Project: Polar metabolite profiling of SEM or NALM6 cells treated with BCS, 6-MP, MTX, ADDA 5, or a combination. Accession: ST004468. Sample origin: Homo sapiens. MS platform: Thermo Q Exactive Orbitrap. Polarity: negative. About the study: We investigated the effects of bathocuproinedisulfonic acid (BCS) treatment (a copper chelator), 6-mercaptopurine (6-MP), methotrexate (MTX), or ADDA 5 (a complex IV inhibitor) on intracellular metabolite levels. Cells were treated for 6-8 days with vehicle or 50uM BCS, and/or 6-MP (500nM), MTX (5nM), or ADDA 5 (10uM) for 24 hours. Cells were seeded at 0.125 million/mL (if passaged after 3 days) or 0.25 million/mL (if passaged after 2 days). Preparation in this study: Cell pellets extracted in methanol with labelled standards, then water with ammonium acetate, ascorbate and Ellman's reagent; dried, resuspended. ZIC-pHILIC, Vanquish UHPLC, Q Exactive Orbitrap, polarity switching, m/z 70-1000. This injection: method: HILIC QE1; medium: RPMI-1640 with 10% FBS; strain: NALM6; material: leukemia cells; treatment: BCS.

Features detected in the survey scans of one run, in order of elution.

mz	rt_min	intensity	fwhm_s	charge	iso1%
358.022	2.79	3.5e5	19	-	-
368.965	2.81	9.8e5	13	-	-
111.009	2.82	2.6e6	16	-	-
197.977	2.82	1.6e6	13	-	-
244.946	2.82	8.4e5	13	-	-
462.900	2.82	8.2e5	19	-	-
492.878	2.82	7.4e5	22	-	-
491.885	2.82	6.2e5	28	-	-
441.079	2.82	6.0e5	17	-	-
166.015	2.82	5.6e5	14	-	-
206.094	2.82	5.3e5	19	-	-
144.030	2.84	1.2e6	14	-	-
443.095	2.84	9.8e5	15	-	-
301.996	2.84	6.8e5	19	-	-
381.059	2.84	4.6e5	17	-	-
184.008	2.84	4.3e5	6	-	-
651.025	2.86	3.7e5	8	-	-
260.923	2.87	2.5e6	22	-	-
170.010	2.87	2.4e6	13	-	-
193.062	2.87	1.8e6	40	-	-
197.996	2.87	1.6e6	16	-	-
177.997	2.87	1.6e6	24	-	-
216.933	2.87	1.2e6	19	-	-
125.997	2.87	7.9e5	6	-	-
441.062	2.87	4.2e5	8	-	-
341.099	2.89	5.0e5	11	-	-
348.997	2.89	4.6e5	16	-	-
153.993	2.89	3.2e6	6	-	-
168.966	2.89	2.3e6	27	-	-
426.962	2.89	2.1e6	16	-	-
380.056	2.89	2.1e6	28	-	-
143.967	2.89	2.1e6	10	-	-
154.015	2.89	1.9e6	24	-	-
448.920	2.89	1.7e6	15	-	-
426.899	2.89	1.3e6	12	-	-
198.986	2.89	1.3e6	17	-	-
95.980	2.89	8.0e5	72	-	-
214.972	2.89	7.7e5	10	-	-
106.736	2.89	7.4e5	16	-	-
361.996	2.89	7.3e5	13	-	-
89.025	2.89	6.7e5	37	-	-
127.004	2.89	6.1e5	29	-	-
231.051	2.89	6.0e5	6	-	-
444.929	2.89	5.9e5	14	-	-
101.025	2.89	5.5e5	17	-	-
154.010	2.89	5.5e5	8	-	-
117.019	2.89	5.4e5	40	-	-
246.990	2.89	5.2e5	10	-	-
489.090	2.89	4.6e5	6	-	-
258.978	2.89	4.3e5	3	-	-
294.180	2.89	4.0e5	3	-	-
426.703	2.89	3.8e5	9	-	-
294.969	2.89	3.6e5	16	-	-
380.011	2.89	3.5e5	5	-	-
334.999	2.89	3.4e5	8	-	-
340.954	2.91	3.9e6	21	-	-
426.907	2.91	3.2e6	20	-	-
340.014	2.91	2.5e6	13	-	-
430.928	2.91	2.4e6	14	-	-
113.960	2.92	4.2e6	32	-	-
197.977	2.92	2.0e6	17	-	-
140.989	2.92	1.3e6	19	-	-
155.963	2.92	1.1e6	16	-	-
184.979	2.92	9.3e5	17	-	-
87.045	2.92	6.0e5	14	-	-
263.998	2.92	4.6e5	11	-	-
289.102	2.92	4.6e5	16	-	-
289.001	2.92	3.6e5	5	-	-
295.964	2.94	6.6e5	12	-	-
138.968	2.95	4.0e6	19	-	-
199.948	2.95	2.6e6	24	-	-
124.012	2.95	2.3e6	27	-	-
127.972	2.95	2.1e6	22	-	-
185.961	2.95	1.9e6	17	-	-
199.991	2.95	1.8e6	19	-	-
105.022	2.95	1.7e6	14	-	-
171.962	2.95	1.4e6	14	-	-
735.987	2.95	1.4e6	10	-	-
414.920	2.95	1.3e6	19	-	-
370.036	2.95	1.1e6	15	-	-
143.963	2.95	8.8e5	11	-	-
127.964	2.95	7.9e5	13	-	-
127.968	2.95	7.5e5	8	-	-
87.009	2.95	6.9e5	6	-	-
291.009	2.95	5.9e5	10	-	-
238.055	2.95	4.7e5	5	-	-
296.956	2.95	4.5e5	6	-	-
426.698	2.95	3.6e5	6	-	-
258.062	2.97	5.2e5	14	-	-
144.959	2.97	3.9e6	30	-	-
95.014	2.97	2.8e6	40	-	-
111.986	2.97	2.5e6	13	-	-
137.007	2.97	2.0e6	19	-	-
323.982	2.97	9.8e5	11	-	-
322.989	2.97	7.2e5	14	-	-
404.930	2.97	6.4e5	10	-	-
321.001	2.97	6.1e5	6	-	-
263.955	2.97	6.0e5	9	-	-
426.985	2.97	5.3e5	10	-	-
302.967	2.99	2.0e6	26	-	-
